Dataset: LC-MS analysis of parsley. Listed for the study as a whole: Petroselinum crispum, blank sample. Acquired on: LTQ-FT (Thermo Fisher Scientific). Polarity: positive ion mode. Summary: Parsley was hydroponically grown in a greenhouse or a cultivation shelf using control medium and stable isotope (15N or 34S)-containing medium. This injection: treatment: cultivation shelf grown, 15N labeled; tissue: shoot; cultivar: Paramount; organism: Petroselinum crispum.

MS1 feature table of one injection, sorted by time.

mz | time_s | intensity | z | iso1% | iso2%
234.1853 | 4809 | 2.3e4 | - | - | -
675.7459 | 4809 | 2.1e4 | - | - | -
745.5010 | 4834 | 2.9e4 | - | - | -
382.2945 | 4837 | 3.2e4 | - | - | -
532.3476 | 4841 | 2.0e5 | 1 | 31 | 6
515.3208 | 4841 | 1.9e5 | 1 | 34 | -
353.2681 | 4841 | 1.8e5 | 1 | 24 | -
553.2764 | 4841 | 1.3e5 | 1 | 28 | 16
537.3032 | 4841 | 8.2e4 | 1 | 31 | -
261.2206 | 4841 | 2.4e4 | - | - | -
335.2582 | 4841 | 2.2e4 | - | - | -
1067.5911 | 4841 | 2.0e4 | - | - | -
959.6831 | 4850 | 2.8e4 | - | - | -
967.4097 | 4853 | 2.1e4 | - | - | -
201.1978 | 4856 | 1.8e5 | 1 | 11 | -
693.3445 | 4856 | 6.7e4 | 1 | 31 | -
493.3370 | 4856 | 4.8e4 | - | - | -
242.2242 | 4856 | 2.3e4 | - | - | -
672.4156 | 4859 | 1.4e5 | 1 | 34 | -
677.3707 | 4859 | 6.4e4 | 1 | 31 | -
331.2840 | 4859 | 3.8e4 | - | - | -
637.3784 | 4859 | 2.8e4 | - | - | -
681.4034 | 4889 | 4.4e4 | - | - | -
520.3385 | 4894 | 1.5e5 | - | - | -
1041.6665 | 4894 | 7.5e4 | - | - | -
599.3136 | 4894 | 6.4e4 | - | - | -
185.0701 | 4894 | 4.8e4 | - | - | -
382.2944 | 4894 | 2.8e4 | - | - | -
833.6210 | 4899 | 1.5e5 | 1 | 50 | -
345.2813 | 4899 | 4.4e4 | - | - | -
359.2609 | 4899 | 3.9e4 | - | - | -
560.3224 | 4899 | 3.5e4 | - | - | -
750.2028 | 4899 | 3.5e4 | - | - | -
204.1017 | 4905 | 1.7e5 | - | - | -
341.2502 | 4905 | 1.1e5 | 1 | 31 | -
962.2415 | 4905 | 5.1e4 | - | - | -
517.7172 | 4905 | 4.4e4 | - | - | -
673.2204 | 4905 | 3.4e4 | - | - | -
614.7414 | 4905 | 3.3e4 | - | - | -
563.8346 | 4905 | 2.6e4 | - | - | -
519.2127 | 4905 | 2.5e4 | - | - | -
323.2391 | 4905 | 2.4e4 | - | - | -
460.7377 | 4905 | 2.4e4 | - | - | -
517.3448 | 4905 | 2.0e4 | - | - | -
562.0732 | 4905 | 2.0e4 | - | - | -
651.1543 | 4909 | 1.4e5 | 1 | 34 | -
430.3886 | 4909 | 9.0e4 | - | - | -
343.2658 | 4909 | 7.6e4 | - | - | -
324.2066 | 4909 | 6.8e4 | - | - | -
617.4198 | 4909 | 5.4e4 | - | - | -
437.3730 | 4909 | 3.8e4 | - | - | -
565.1553 | 4909 | 3.8e4 | - | - | -
677.0225 | 4909 | 2.3e4 | - | - | -
785.4251 | 4913 | 9.1e4 | 1 | 43 | -
515.3207 | 4913 | 5.3e4 | - | - | -
353.2684 | 4913 | 4.3e4 | - | - | -
747.0930 | 4913 | 3.8e4 | - | - | -
745.4943 | 4913 | 3.5e4 | - | - | -
612.6453 | 4913 | 3.1e4 | - | - | -
520.7127 | 4913 | 2.4e4 | - | - | -
633.4135 | 4918 | 1.4e5 | 1 | 56 | -
323.1279 | 4918 | 8.5e4 | - | - | -
491.3517 | 4918 | 8.0e4 | - | - | -
599.4093 | 4918 | 7.5e4 | 1 | 52 | -
615.4042 | 4918 | 3.3e4 | - | - | -
455.2894 | 4918 | 3.0e4 | - | - | -
728.2670 | 4923 | 3.4e4 | - | - | -
247.1822 | 4928 | 6.6e4 | - | - | -
483.3205 | 4934 | 1.2e5 | 1 | 27 | -
409.3414 | 4934 | 6.6e4 | - | - | -
271.0962 | 4953 | 1.0e5 | - | - | -
203.0336 | 4953 | 5.8e4 | - | - | -
918.4239 | 4953 | 3.6e4 | - | - | -
882.5336 | 4958 | 1.7e5 | 1 | 51 | -
887.4892 | 4958 | 1.3e5 | 1 | 55 | -
919.4244 | 4958 | 1.2e5 | 1 | 53 | -
914.4200 | 4958 | 3.6e4 | - | - | -
561.1947 | 4958 | 3.5e4 | - | - | -
206.0809 | 4958 | 2.8e4 | - | - | -
244.0606 | 4958 | 2.7e4 | - | - | -
530.2078 | 4958 | 2.3e4 | - | - | -
859.4016 | 4962 | 1.5e5 | 1 | 47 | 52
858.3988 | 4962 | 1.1e5 | - | - | -
269.2108 | 4962 | 8.1e4 | - | - | -
827.4665 | 4962 | 5.5e4 | - | - | -
528.2115 | 4962 | 3.4e4 | - | - | -
390.2638 | 4962 | 3.2e4 | - | - | -
395.2187 | 4966 | 1.2e5 | 1 | 29 | -
767.4488 | 4966 | 7.9e4 | 1 | 58 | -
371.2209 | 4966 | 7.0e4 | 1 | 38 | -
843.4362 | 4966 | 6.0e4 | 1 | 44 | -
353.2108 | 4966 | 5.0e4 | - | - | -
411.1926 | 4966 | 4.9e4 | - | - | -
964.8283 | 4966 | 3.5e4 | - | - | -
205.1584 | 4966 | 3.3e4 | - | - | -
257.1527 | 4966 | 2.8e4 | - | - | -
369.2041 | 4966 | 2.6e4 | - | - | -
677.0205 | 4966 | 2.0e4 | - | - | -
393.2028 | 4970 | 3.8e4 | - | - | -
953.5891 | 4973 | 1.2e5 | 1 | 58 | -
797.3348 | 4973 | 9.9e4 | - | - | -
289.2056 | 4973 | 8.0e4 | - | - | -
409.3418 | 4973 | 5.3e4 | - | - | -
431.3265 | 4973 | 2.5e4 | - | - | -
293.2105 | 4978 | 2.8e4 | - | - | -
843.0999 | 4982 | 3.2e4 | - | - | -
834.6124 | 4982 | 3.1e4 | - | - | -
1120.6049 | 4982 | 3.0e4 | - | - | -
599.3141 | 4982 | 2.4e4 | - | - | -
520.3394 | 4986 | 1.7e5 | - | - | -
833.6200 | 4986 | 5.0e4 | - | - | -
750.2048 | 4986 | 2.8e4 | - | - | -
535.1973 | 4986 | 2.4e4 | - | - | -
1124.1218 | 4986 | 2.0e4 | - | - | -
559.2925 | 4991 | 6.8e4 | - | - | -
543.3172 | 4991 | 4.3e4 | - | - | -
540.3098 | 4991 | 3.6e4 | 2 | 48 | -
518.8381 | 4991 | 2.0e4 | - | - | -
450.2853 | 5009 | 1.3e5 | 1 | 28 | -
251.2004 | 5009 | 8.5e4 | 1 | 15 | -
269.2106 | 5009 | 3.4e4 | - | - | -
967.4308 | 5009 | 2.3e4 | - | - | -
455.2399 | 5013 | 1.3e5 | 1 | 28 | -
277.2157 | 5013 | 4.8e4 | - | - | -
887.5413 | 5017 | 1.9e5 | 1 | 45 | -
213.1484 | 5020 | 2.9e4 | - | - | -
909.5719 | 5023 | 2.0e5 | 1 | 44 | -
454.2919 | 5023 | 1.1e5 | - | - | -
313.2734 | 5023 | 8.7e4 | 1 | 20 | -
903.5557 | 5023 | 5.3e4 | 1 | 58 | -
437.2792 | 5023 | 2.7e4 | - | - | -
561.1973 | 5023 | 2.5e4 | - | - | -
312.3620 | 5038 | 5.3e4 | - | - | -
595.2862 | 5043 | 2.2e4 | - | - | -
443.2998 | 5048 | 4.1e4 | - | - | -
565.1503 | 5048 | 2.2e4 | - | - | -
293.2106 | 5054 | 2.8e4 | - | - | -
565.1552 | 5054 | 2.3e4 | - | - | -
523.2788 | 5058 | 1.4e5 | 1 | 29 | -
679.4022 | 5058 | 1.1e5 | 1 | 36 | -
714.4412 | 5058 | 1.1e5 | 1 | 41 | -
735.3701 | 5058 | 8.9e4 | 1 | 42 | 20
517.3511 | 5058 | 7.0e4 | - | - | -
719.3958 | 5058 | 5.7e4 | 1 | 42 | -
661.3939 | 5058 | 3.9e4 | - | - | -
677.3118 | 5061 | 3.5e4 | - | - | -
593.2888 | 5070 | 2.2e4 | - | - | -
481.3048 | 5075 | 5.1e4 | - | - | -
449.2658 | 5080 | 1.6e5 | 1 | 25 | 7
466.2918 | 5080 | 2.2e4 | - | - | -
825.4638 | 5086 | 3.2e4 | - | - | -
337.2734 | 5094 | 9.6e4 | 1 | 24 | -
860.5013 | 5094 | 2.7e4 | 1 | 55 | -
663.4088 | 5097 | 2.0e4 | - | - | -
681.4800 | 5101 | 3.3e4 | 1 | 42 | -
617.4183 | 5101 | 2.2e4 | 1 | 34 | -
779.4949 | 5105 | 2.1e4 | - | - | -
814.5313 | 5109 | 4.0e4 | - | - | -
249.1982 | 5109 | 2.9e4 | - | - | -
517.7163 | 5109 | 2.3e4 | - | - | -
695.4266 | 5126 | 5.7e4 | - | - | -
967.4303 | 5126 | 2.1e4 | - | - | -
813.4608 | 5131 | 3.6e4 | - | - | -
848.4993 | 5131 | 2.9e4 | - | - | -
869.4274 | 5131 | 2.6e4 | - | - | -
651.4127 | 5135 | 2.1e4 | - | - | -
835.4602 | 5139 | 5.4e4 | 1 | 40 | -
814.5365 | 5139 | 4.6e4 | 1 | 50 | -
399.3579 | 5139 | 2.9e4 | - | - | -
843.0945 | 5139 | 2.3e4 | - | - | -
350.3043 | 5139 | 2.2e4 | - | - | -
819.4808 | 5143 | 3.6e4 | 1 | 48 | -
779.4912 | 5143 | 2.7e4 | - | - | -
343.2264 | 5143 | 2.4e4 | - | - | -
555.2925 | 5146 | 7.2e4 | 1 | 34 | -
517.3373 | 5146 | 6.9e4 | 1 | 37 | -
964.8225 | 5146 | 2.7e4 | - | - | -
534.3635 | 5149 | 9.6e4 | 1 | 30 | -
499.3255 | 5149 | 8.5e4 | 1 | 34 | -
355.2840 | 5149 | 6.1e4 | - | - | -
539.3198 | 5149 | 3.9e4 | - | - | -
614.3196 | 5149 | 3.7e4 | - | - | -
962.2419 | 5149 | 2.6e4 | - | - | -
614.7429 | 5149 | 2.0e4 | - | - | -
481.1336 | 5159 | 2.0e4 | - | - | -
301.1067 | 5164 | 1.3e5 | 1 | 17 | -
233.0442 | 5164 | 1.1e5 | - | - | -
613.2590 | 5169 | 2.7e4 | - | - | -
481.3052 | 5175 | 1.5e5 | 1 | 28 | -
848.5026 | 5175 | 2.7e4 | - | - | -
659.4054 | 5191 | 5.2e4 | - | - | -
423.3592 | 5196 | 2.9e4 | - | - | -
750.2044 | 5200 | 2.3e4 | - | - | -
565.1546 | 5200 | 2.1e4 | - | - | -
636.4371 | 5208 | 4.1e4 | - | - | -
962.2511 | 5208 | 3.1e4 | - | - | -
600.4120 | 5208 | 2.1e4 | - | - | -
497.3362 | 5212 | 7.0e4 | 1 | 19 | -
1120.6178 | 5212 | 2.7e4 | - | - | -
275.2004 | 5212 | 2.3e4 | - | - | -
